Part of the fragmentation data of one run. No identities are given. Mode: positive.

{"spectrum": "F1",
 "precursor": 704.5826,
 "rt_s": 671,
 "masses": [121.111, 125.031, 135.128, 150.051, 163.077, 165.105, 202.977, 207.112, 218.092, 251.259, 252.260, 253.196, 267.116, 277.256, 281.336, 294.307, 301.142, 302.943, 311.299, 313.310, 335.266, 335.304, 348.250, 363.288, 377.291, 388.296, 390.315, 392.273, 392.307, 392.346, 393.275, 561.547, 563.460, 563.555, 564.561, 566.455],
 "heights": [9, 5, 8, 5, 5, 6, 5, 5, 5, 10, 7, 5, 5, 5, 5, 5, 7, 5, 5, 7, 6, 6, 5, 5, 6, 5, 13, 12, 6, 5, 7, 5, 6, 100, 40, 7]}

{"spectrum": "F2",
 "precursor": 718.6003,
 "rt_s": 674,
 "masses": [95.100, 109.111, 133.076, 137.078, 173.120, 211.164, 221.242, 232.116, 239.259, 249.065, 265.277, 285.151, 308.310, 336.272, 339.317, 357.305, 359.209, 362.164, 389.166, 392.351, 393.351, 397.192, 403.299, 403.328, 407.318, 421.270, 422.277, 435.191, 436.219, 454.382, 575.551, 576.559, 577.567, 578.575, 579.554, 579.604],
 "heights": [4, 8, 4, 4, 4, 5, 5, 4, 6, 4, 8, 5, 5, 4, 5, 4, 4, 4, 4, 7, 5, 4, 4, 9, 4, 18, 7, 5, 5, 4, 30, 26, 100, 44, 4, 6]}

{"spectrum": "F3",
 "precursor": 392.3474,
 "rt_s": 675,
 "masses": [111.093, 114.103, 120.090, 123.135, 135.093, 136.072, 151.108, 155.113, 160.027, 167.118, 169.072, 186.105, 199.099, 199.117, 207.040, 218.063, 223.081, 224.085, 225.065, 226.067, 227.018, 227.060, 228.025, 228.087, 231.114, 233.231, 245.056, 285.058, 294.170, 300.087, 301.087, 374.328, 375.331, 390.235, 390.331, 392.347],
 "heights": [2, 2, 3, 2, 2, 2, 2, 3, 2, 2, 2, 2, 2, 2, 2, 2, 3, 5, 12, 9, 2, 4, 2, 3, 2, 2, 2, 3, 2, 8, 6, 3, 2, 2, 15, 100]}

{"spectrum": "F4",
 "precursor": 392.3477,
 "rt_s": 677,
 "masses": [118.090, 120.919, 122.105, 128.105, 135.130, 140.033, 142.134, 149.142, 155.097, 156.030, 157.065, 159.036, 160.102, 168.083, 170.061, 181.176, 205.051, 207.056, 207.106, 222.176, 225.061, 233.057, 242.047, 250.094, 254.150, 264.199, 264.238, 300.098, 319.197, 328.313, 335.146, 346.305, 374.341, 389.339, 390.331, 392.348],
 "heights": [2, 2, 2, 2, 1, 2, 2, 2, 2, 2, 1, 2, 2, 2, 2, 2, 2, 2, 1, 2, 3, 2, 2, 2, 2, 2, 2, 2, 2, 2, 1, 1, 6, 1, 16, 100]}

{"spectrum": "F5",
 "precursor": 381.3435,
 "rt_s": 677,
 "masses": [95.092, 97.098, 121.114, 123.061, 123.129, 126.098, 137.141, 143.090, 151.055, 167.165, 191.133, 193.172, 204.107, 206.101, 207.150, 220.188, 222.093, 222.200, 231.182, 234.136, 237.243, 248.216, 262.237, 267.074, 279.199, 291.201, 292.194, 295.094, 301.155, 318.309, 328.286, 336.256, 346.303, 347.311, 364.317, 379.325],
 "heights": [17, 7, 8, 9, 7, 12, 8, 10, 7, 8, 8, 7, 9, 8, 8, 13, 7, 7, 8, 14, 7, 7, 7, 7, 13, 11, 12, 7, 12, 44, 9, 25, 100, 17, 10, 7]}

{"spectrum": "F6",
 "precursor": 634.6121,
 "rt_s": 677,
 "masses": [98.104, 107.099, 123.050, 137.056, 147.084, 153.102, 178.084, 215.092, 249.210, 264.226, 268.050, 269.202, 282.942, 305.119, 311.174, 314.167, 319.112, 319.257, 321.262, 321.315, 323.290, 333.202, 333.314, 335.237, 336.168, 337.273, 338.047, 351.366, 380.207, 380.369, 381.379, 413.127, 632.506, 632.542, 632.600, 634.614],
 "heights": [2, 3, 2, 3, 2, 2, 2, 2, 2, 2, 2, 2, 3, 2, 3, 3, 3, 4, 4, 2, 2, 2, 2, 3, 2, 4, 2, 3, 2, 11, 2, 2, 3, 4, 4, 100]}

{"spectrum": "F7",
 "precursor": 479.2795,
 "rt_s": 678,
 "masses": [102.102, 123.126, 124.131, 141.029, 175.088, 190.914, 225.066, 253.194, 263.152, 264.157, 265.124, 265.196, 266.201, 267.149, 276.182, 281.277, 294.206, 298.301, 299.088, 310.157, 311.160, 327.127, 349.125, 360.168, 366.164, 385.271, 386.275, 390.310, 416.251, 418.224, 432.242, 432.273, 434.238, 435.229, 477.200, 477.297],
 "heights": [6, 7, 6, 49, 6, 8, 6, 7, 100, 9, 9, 7, 7, 6, 7, 6, 9, 7, 29, 26, 14, 6, 6, 6, 6, 23, 13, 7, 6, 7, 14, 25, 29, 6, 6, 8]}

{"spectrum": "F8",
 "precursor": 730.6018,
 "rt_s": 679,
 "masses": [111.090, 119.102, 137.068, 141.148, 184.089, 220.985, 238.235, 294.304, 295.313, 309.354, 315.119, 325.308, 331.159, 352.353, 358.195, 362.292, 363.308, 364.259, 378.405, 390.331, 392.356, 393.352, 403.334, 433.252, 457.159, 589.572, 590.581, 591.580, 656.052],
 "heights": [3, 3, 3, 3, 3, 4, 3, 6, 3, 3, 4, 11, 3, 5, 4, 4, 4, 5, 3, 6, 5, 4, 5, 4, 3, 100, 42, 16, 3]}

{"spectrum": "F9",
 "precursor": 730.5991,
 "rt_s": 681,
 "masses": [95.093, 124.099, 127.087, 135.126, 149.089, 151.158, 153.064, 163.163, 167.116, 237.131, 241.054, 251.250, 259.001, 265.273, 298.170, 299.285, 352.178, 352.350, 362.298, 363.297, 390.332, 391.352, 392.353, 427.326, 443.244, 473.277, 585.530, 589.570, 590.577, 591.587, 686.506],
 "heights": [12, 3, 3, 5, 3, 4, 3, 3, 3, 3, 3, 3, 5, 8, 3, 3, 4, 5, 4, 4, 9, 5, 8, 3, 4, 3, 3, 100, 42, 9, 5]}

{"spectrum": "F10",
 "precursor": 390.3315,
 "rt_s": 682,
 "masses": [95.092, 107.057, 107.095, 109.109, 113.045, 120.099, 123.127, 129.081, 130.075, 131.098, 137.080, 137.110, 137.139, 149.031, 152.119, 156.114, 164.071, 170.116, 185.144, 188.105, 199.099, 211.188, 223.208, 225.062, 233.035, 259.117, 265.229, 292.246, 311.109, 328.192, 347.337, 353.266, 374.100, 375.339, 388.315, 390.332],
 "heights": [1, 1, 1, 1, 1, 1, 1, 1, 1, 1, 1, 1, 1, 2, 1, 1, 1, 1, 1, 1, 2, 1, 1, 1, 1, 1, 1, 1, 1, 1, 1, 1, 1, 3, 3, 100]}

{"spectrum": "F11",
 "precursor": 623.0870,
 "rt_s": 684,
 "masses": [269.961, 289.967, 290.952, 291.962, 329.988, 331.986, 333.981, 351.992, 353.987, 373.992, 394.004, 414.011, 416.014, 456.027, 458.024, 476.033, 478.033, 479.036, 540.054, 541.057, 558.067, 559.068, 623.088],
 "heights": [4, 4, 4, 5, 4, 10, 3, 8, 4, 4, 14, 10, 9, 17, 4, 16, 31, 6, 70, 8, 21, 4, 100]}

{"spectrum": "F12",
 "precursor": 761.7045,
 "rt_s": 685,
 "masses": [250.201, 390.334, 392.348, 393.352, 394.357],
 "heights": [3, 10, 100, 26, 3]}

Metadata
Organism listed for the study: Colostethus panamansis
Acquired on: maXis
Study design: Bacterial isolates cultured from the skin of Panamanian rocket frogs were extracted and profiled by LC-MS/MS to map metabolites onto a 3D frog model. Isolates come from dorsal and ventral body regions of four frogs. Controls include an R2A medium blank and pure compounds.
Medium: R2A broth
Setting: dorsal skin
Extract: ethyl acetate
Study: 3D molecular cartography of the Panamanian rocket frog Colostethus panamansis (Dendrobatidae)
